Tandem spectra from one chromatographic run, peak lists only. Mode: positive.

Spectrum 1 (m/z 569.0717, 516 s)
strong (>30%): 77.060 100.975 117.093 170.031 178.090 215.139 226.959 269.213 271.218 295.893 362.936 409.273 487.250 563.352

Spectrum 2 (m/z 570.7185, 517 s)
strong (>30%): 570.716
medium (5-30%): 81.030 117.096 175.132 186.125 200.952 215.149 233.171 247.832 313.198 336.925 531.773 567.868 569.000

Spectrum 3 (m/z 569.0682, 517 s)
strong (>30%): 117.091 186.098 186.126
medium (5-30%): 87.978 112.112 150.064 175.133 185.899 195.973 282.260 311.311 401.247 487.328 530.902

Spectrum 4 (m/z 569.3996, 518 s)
strong (>30%): 117.088 186.122 226.949
medium (5-30%): 81.030 267.178 294.797 302.203 338.114 345.238 362.928 364.245 409.258 487.314 501.887

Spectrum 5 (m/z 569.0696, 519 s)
strong (>30%): 81.031 117.089 175.135 186.124 226.950 233.172 244.174 567.392
medium (5-30%): 184.887 248.168 306.229 310.308 565.568 567.486

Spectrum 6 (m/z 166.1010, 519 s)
strong (>30%): 124.086
medium (5-30%): 125.086 148.087
weak (<5%): 82.063

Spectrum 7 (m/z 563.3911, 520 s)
strong (>30%): 117.091 186.123 282.283 561.322
medium (5-30%): 81.031 175.135 184.888 226.949 244.167 310.312 322.708 331.734 467.300 560.388

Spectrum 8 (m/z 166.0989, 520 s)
strong (>30%): 124.086 166.098
medium (5-30%): 125.088 148.089
weak (<5%): 83.060 84.046 107.059 149.073

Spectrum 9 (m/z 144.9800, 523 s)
strong (>30%): 121.966
medium (5-30%): 104.046 131.959 144.981
weak (<5%): 123.962

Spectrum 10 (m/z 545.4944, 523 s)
strong (>30%): 545.489
medium (5-30%): 87.044 174.911 195.972 233.032 271.103 292.990 298.351 305.078 388.744 389.859 455.947 487.281 543.423

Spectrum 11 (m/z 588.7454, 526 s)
strong (>30%): 81.032 99.078 100.086 117.092 184.888 186.123 273.185 314.213 352.809 354.847 496.341 585.469 585.834 586.499

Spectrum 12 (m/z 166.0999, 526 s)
strong (>30%): 124.086 166.098
medium (5-30%): 83.061 125.087 148.086

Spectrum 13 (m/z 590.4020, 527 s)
strong (>30%): 587.552 588.552 590.399
medium (5-30%): 81.033 87.036 117.090 157.107 184.890 186.124 215.142 244.166 291.221 310.315 587.461

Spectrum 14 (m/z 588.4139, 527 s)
strong (>30%): 81.035 117.091 175.134 184.890 186.122 247.839 248.168 267.177 305.865 352.800 429.281 494.899 572.784 585.474

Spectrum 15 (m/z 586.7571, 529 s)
strong (>30%): 81.031 117.091 157.103 175.133 184.891 186.129 215.152 233.176 244.165 247.830 291.224 389.251 447.298 543.415

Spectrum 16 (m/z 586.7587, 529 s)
strong (>30%): 81.030 117.090 175.129 184.892 186.123 215.148 244.161 247.830 371.235
medium (5-30%): 233.176 313.198 429.285 516.367 583.375

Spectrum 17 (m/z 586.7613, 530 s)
strong (>30%): 81.034 117.090 132.987 186.125 233.182 438.294 525.353 567.774
medium (5-30%): 184.863 286.861 302.209 342.221 368.953 505.326

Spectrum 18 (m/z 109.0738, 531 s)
strong (>30%): 109.077
medium (5-30%): 98.511

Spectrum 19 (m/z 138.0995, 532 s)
strong (>30%): 138.102
medium (5-30%): 94.063 95.022 97.066 110.068 116.973 121.080

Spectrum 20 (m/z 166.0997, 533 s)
strong (>30%): 124.087 166.097
medium (5-30%): 148.085
weak (<5%): 84.043 125.073 150.066

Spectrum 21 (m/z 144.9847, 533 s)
strong (>30%): 121.966
medium (5-30%): 131.959 144.981
weak (<5%): 104.049

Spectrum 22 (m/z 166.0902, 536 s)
strong (>30%): 124.087
medium (5-30%): 125.072 148.087
weak (<5%): 123.091

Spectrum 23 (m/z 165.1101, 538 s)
strong (>30%): 124.086 165.113
medium (5-30%): 107.061 125.063 147.087 148.073 148.088
weak (<5%): 138.069

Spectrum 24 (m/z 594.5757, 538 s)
strong (>30%): 117.090 184.890 236.238 264.269 576.571 577.574
medium (5-30%): 195.980 265.275 282.279 478.756 504.920 559.568 576.366 591.070

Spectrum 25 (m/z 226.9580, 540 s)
strong (>30%): 90.975 158.965
medium (5-30%): 80.947 90.940 92.974 104.040 170.041 185.988 200.894
weak (<5%): 161.971

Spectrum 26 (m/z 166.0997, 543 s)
strong (>30%): 124.086 166.097
medium (5-30%): 125.076 148.087
weak (<5%): 107.061 125.091

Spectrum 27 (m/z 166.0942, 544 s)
strong (>30%): 124.086 166.097
medium (5-30%): 84.047 125.081 148.086
weak (<5%): 107.059

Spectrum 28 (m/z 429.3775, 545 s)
strong (>30%): 90.975 226.953 427.306 429.373
medium (5-30%): 158.964 163.110 165.094 173.043 177.087 178.100 187.110 190.037 190.900 191.113

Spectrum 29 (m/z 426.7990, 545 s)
strong (>30%): 90.977 177.096 205.121 425.223
medium (5-30%): 87.980 89.991 177.126 182.893 219.140 226.880 237.106 325.161 379.990 424.334

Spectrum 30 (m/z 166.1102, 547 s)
strong (>30%): 124.086
medium (5-30%): 107.062 148.087

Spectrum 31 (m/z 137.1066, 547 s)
strong (>30%): 137.107
medium (5-30%): 95.058

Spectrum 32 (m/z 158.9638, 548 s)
strong (>30%): 90.976
medium (5-30%): 135.970

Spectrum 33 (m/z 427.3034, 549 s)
strong (>30%): 427.306
medium (5-30%): 90.976 149.094 163.000 177.135 203.054 209.078 226.925 226.951 258.892 275.956 316.881 345.280 425.353

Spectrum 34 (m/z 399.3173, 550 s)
strong (>30%): 90.977 122.980 135.000 137.050 152.967 168.043 184.888 191.009 195.100 232.993 265.048 284.810 397.137 397.180

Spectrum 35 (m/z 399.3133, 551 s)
strong (>30%): 399.311
medium (5-30%): 85.024 90.978 179.074 184.888 188.904 191.017 191.901 202.022 252.097 284.813 337.167 339.181 397.288

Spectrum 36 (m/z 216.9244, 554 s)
strong (>30%): 80.946
medium (5-30%): 108.965 134.069 148.033 173.991 175.083 192.803

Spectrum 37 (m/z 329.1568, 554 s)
strong (>30%): 90.977 329.160
medium (5-30%): 92.979 124.086 158.966 163.001 165.127 189.114 191.901 207.125 244.963 290.980 313.281 327.157

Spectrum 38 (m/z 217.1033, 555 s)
strong (>30%): 217.104
medium (5-30%): 80.947 90.978 176.106

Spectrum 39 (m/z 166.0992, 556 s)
strong (>30%): 124.086 166.097
medium (5-30%): 84.045 125.090 148.088
weak (<5%): 107.062

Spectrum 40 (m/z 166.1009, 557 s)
strong (>30%): 124.086
medium (5-30%): 83.059 84.044 107.059 109.077 125.060 125.084 148.086
weak (<5%): 123.076

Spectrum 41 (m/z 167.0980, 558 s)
strong (>30%): 124.085
medium (5-30%): 125.071 125.087 167.100
weak (<5%): 81.039 84.044 126.084

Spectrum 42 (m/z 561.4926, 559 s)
strong (>30%): 226.951 282.279 559.384 559.518
medium (5-30%): 90.977 158.963 197.186 264.270 296.903 310.314 311.297 333.151 544.520 559.862

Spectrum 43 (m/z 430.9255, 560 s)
strong (>30%): 90.976 158.962 226.952
medium (5-30%): 147.012 184.891 216.122 216.929 295.903 312.831 371.170 377.270 428.298 428.375 429.300

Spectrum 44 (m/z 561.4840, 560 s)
strong (>30%): 559.379 559.523 561.480
medium (5-30%): 158.961 226.950 262.266 264.270 282.280 293.208 299.061 310.310 558.187 559.303 559.488

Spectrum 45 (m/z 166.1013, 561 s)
strong (>30%): 124.087 166.098
medium (5-30%): 84.043 125.072 125.088 148.084
weak (<5%): 107.062

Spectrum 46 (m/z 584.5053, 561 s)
strong (>30%): 195.970 582.368 582.867
medium (5-30%): 123.122 169.033 226.956 235.959 256.180 263.960 368.955 401.940 521.166 521.693 582.821

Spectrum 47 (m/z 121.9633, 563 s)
strong (>30%): 121.965
medium (5-30%): 82.066

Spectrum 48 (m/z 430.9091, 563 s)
strong (>30%): 226.951 429.284 429.317
medium (5-30%): 85.029 90.976 148.951 158.964 202.905 216.932 226.925 312.227 388.260 428.236 428.306

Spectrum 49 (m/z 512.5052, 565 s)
strong (>30%): 216.925 256.263 263.957 494.494 495.513 512.512
medium (5-30%): 169.046 170.031 190.019 228.228 284.292 285.300 311.169 339.128

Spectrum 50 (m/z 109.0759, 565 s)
strong (>30%): 109.076
weak (<5%): 81.034

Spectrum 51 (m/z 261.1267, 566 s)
strong (>30%): 90.976 126.026 152.068 158.967 170.977 176.111 193.010 245.160

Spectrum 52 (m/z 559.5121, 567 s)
strong (>30%): 559.519
medium (5-30%): 80.952 87.043 158.961 195.972 203.128 223.100 226.951 258.816 426.982 503.436 515.320 557.364 557.502

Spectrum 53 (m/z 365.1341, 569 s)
strong (>30%): 90.974 365.133
medium (5-30%): 126.025 158.962 199.116 226.951 244.131 251.158 252.097 252.875 277.145 320.862 346.275 363.177

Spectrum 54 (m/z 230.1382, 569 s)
strong (>30%): 90.977 104.004 104.892 111.080 147.079 148.088 149.066 160.969 161.108 164.076 177.122 184.891 185.081 190.903

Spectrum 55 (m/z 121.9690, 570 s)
strong (>30%): 121.966
medium (5-30%): 104.052 106.077

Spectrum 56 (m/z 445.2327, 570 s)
strong (>30%): 443.333
medium (5-30%): 159.083 172.977 197.086 198.079 242.922 341.206 345.181 385.231 389.176 399.236 400.237 443.196 443.229

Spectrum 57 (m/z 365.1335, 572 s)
strong (>30%): 365.136
medium (5-30%): 90.977 158.964 177.085 226.954 363.182
weak (<5%): 123.041 141.168 159.968 219.146 252.880 309.170 363.155 363.224

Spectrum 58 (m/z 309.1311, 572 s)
strong (>30%): 309.130
medium (5-30%): 87.978 90.982 96.041 151.016 162.914 172.980 195.970 196.972 241.094 249.137 251.126 270.283 307.152

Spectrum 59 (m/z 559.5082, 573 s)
strong (>30%): 90.969 99.083 133.086 154.996 158.970 207.106 207.134 232.114 242.892 242.934 295.899 515.316 557.273 557.493

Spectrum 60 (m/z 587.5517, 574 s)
strong (>30%): 587.549
medium (5-30%): 164.015 226.950 325.232 584.078 584.397 584.736 585.402
weak (<5%): 126.026 184.891 363.100 363.188 365.981 583.221

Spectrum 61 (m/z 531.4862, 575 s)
strong (>30%): 226.952 531.488
medium (5-30%): 90.976 158.966 526.021 529.294
weak (<5%): 185.136 274.962 316.966 327.184 336.086 387.295 436.940 528.423

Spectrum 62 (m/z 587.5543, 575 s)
strong (>30%): 587.552
medium (5-30%): 195.965 368.955 474.313 584.063
weak (<5%): 77.080 177.117 184.888 255.059 411.844 494.902 496.922 542.000 572.596

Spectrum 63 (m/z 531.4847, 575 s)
strong (>30%): 531.485
medium (5-30%): 226.953
weak (<5%): 87.976 90.976 147.028 162.998 223.951 263.966 265.162 374.880 436.935 518.974 529.258 529.349

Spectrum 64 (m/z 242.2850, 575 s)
strong (>30%): 242.288
medium (5-30%): 90.976 107.961 132.076 133.071 152.072 173.994 175.956 185.109 202.112

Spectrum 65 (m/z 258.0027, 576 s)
strong (>30%): 90.976
medium (5-30%): 80.048 87.977 104.008 105.009 123.093 147.014 177.110 181.122 190.024 191.019 215.094 240.272 256.262

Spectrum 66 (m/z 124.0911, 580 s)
strong (>30%): 83.061

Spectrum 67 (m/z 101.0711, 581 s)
strong (>30%): 101.070
weak (<5%): 83.083

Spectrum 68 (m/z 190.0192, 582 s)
strong (>30%): 87.976 104.009 147.014
medium (5-30%): 104.993 107.057 122.008 130.025 136.074 148.012 149.110 161.109 190.020
weak (<5%): 173.077

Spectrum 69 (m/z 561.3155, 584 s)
strong (>30%): 559.377 559.517 561.321
medium (5-30%): 158.963 195.969 226.948 233.173 296.903 313.222 346.978 515.316 516.323 517.333 559.311

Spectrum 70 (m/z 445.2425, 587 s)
strong (>30%): 443.336 445.242
medium (5-30%): 90.975 173.993 195.971 213.021 241.025 251.175 264.137 283.135 331.944 382.769 399.240 399.931

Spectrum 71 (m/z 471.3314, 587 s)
strong (>30%): 471.331
medium (5-30%): 104.987 158.962 169.033 170.032 191.110 216.988 233.930 256.006 259.007 302.021 311.143 425.306 469.189

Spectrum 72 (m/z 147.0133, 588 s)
strong (>30%): 123.964

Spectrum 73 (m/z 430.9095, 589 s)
strong (>30%): 226.952 429.283
medium (5-30%): 90.975 103.019 158.964 227.953 298.991 310.138 428.242 428.309 429.220
weak (<5%): 87.976 138.018 294.889

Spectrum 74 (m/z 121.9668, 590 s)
strong (>30%): 121.965
medium (5-30%): 82.063

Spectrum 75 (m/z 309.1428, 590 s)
strong (>30%): 90.975 123.075 151.077 158.971 162.999 172.977 175.041 195.974 240.957 241.974 264.961 291.093 307.153
medium (5-30%): 243.018

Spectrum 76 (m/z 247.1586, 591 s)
strong (>30%): 124.086
medium (5-30%): 80.949 125.090 161.959 165.110 189.111 206.142 219.077
weak (<5%): 107.966 124.066 147.007 149.087 188.119 195.095

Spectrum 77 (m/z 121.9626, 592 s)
strong (>30%): 121.965
medium (5-30%): 98.950 107.059

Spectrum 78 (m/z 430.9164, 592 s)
strong (>30%): 90.975 226.953 429.284
medium (5-30%): 87.976 151.074 155.070 158.971 226.917 233.036 273.051 282.913 365.066 388.865 428.310

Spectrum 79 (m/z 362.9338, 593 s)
strong (>30%): 90.975 158.963 226.952
medium (5-30%): 126.025 129.990 132.154 155.087 166.974 230.995 231.974 235.832 295.115 319.034 361.149

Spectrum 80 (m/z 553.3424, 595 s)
strong (>30%): 550.627 551.631 553.350
medium (5-30%): 87.046 168.949 190.020 200.123 203.129 233.027 293.096 437.935 462.950 530.838 551.219

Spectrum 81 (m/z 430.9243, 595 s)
strong (>30%): 226.950 429.278
medium (5-30%): 90.976 158.964 170.041 183.904 204.115 212.128 228.956 237.910 298.102 321.257 370.154 428.301

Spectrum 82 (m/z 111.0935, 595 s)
strong (>30%): 111.092
medium (5-30%): 106.014

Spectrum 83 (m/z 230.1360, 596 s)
strong (>30%): 148.087 162.998 184.886 190.107
medium (5-30%): 90.976 105.070 122.035 145.073 147.979 149.055 149.067 160.968 206.032 213.086

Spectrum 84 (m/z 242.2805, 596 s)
strong (>30%): 105.004 138.062 148.092 159.071 195.972 198.056 219.003

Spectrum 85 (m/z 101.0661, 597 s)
strong (>30%): 83.086 84.092

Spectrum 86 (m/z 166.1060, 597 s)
strong (>30%): 124.087
medium (5-30%): 125.070
weak (<5%): 148.088

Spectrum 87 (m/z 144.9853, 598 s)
strong (>30%): 121.965 144.982
medium (5-30%): 131.962
weak (<5%): 123.966

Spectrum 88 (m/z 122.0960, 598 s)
strong (>30%): 122.095
weak (<5%): 95.059

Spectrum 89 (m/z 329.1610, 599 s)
strong (>30%): 329.162
medium (5-30%): 90.974 158.965 166.111 176.009 182.083 183.061 190.998 207.125 225.111 243.096 255.134 327.146 327.188

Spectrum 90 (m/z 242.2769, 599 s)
strong (>30%): 85.099 87.978 89.990 106.944 107.968 173.994 190.141 195.973 201.138 203.122 221.033 225.107
medium (5-30%): 90.975 201.065

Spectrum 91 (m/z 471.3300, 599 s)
strong (>30%): 471.329
medium (5-30%): 104.008 152.103 268.966 319.001 333.139 336.972 345.167 352.944 403.080 430.989 469.267 469.288 469.364

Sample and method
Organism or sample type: Homo sapiens
Mass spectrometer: impact
Study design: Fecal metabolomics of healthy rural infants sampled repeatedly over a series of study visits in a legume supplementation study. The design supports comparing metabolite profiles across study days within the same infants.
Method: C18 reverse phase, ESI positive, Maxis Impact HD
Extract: ethanol-water (9:1)
Material: feces
Time: day 24
Clinical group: healthy
Study: Malawi Legume Study
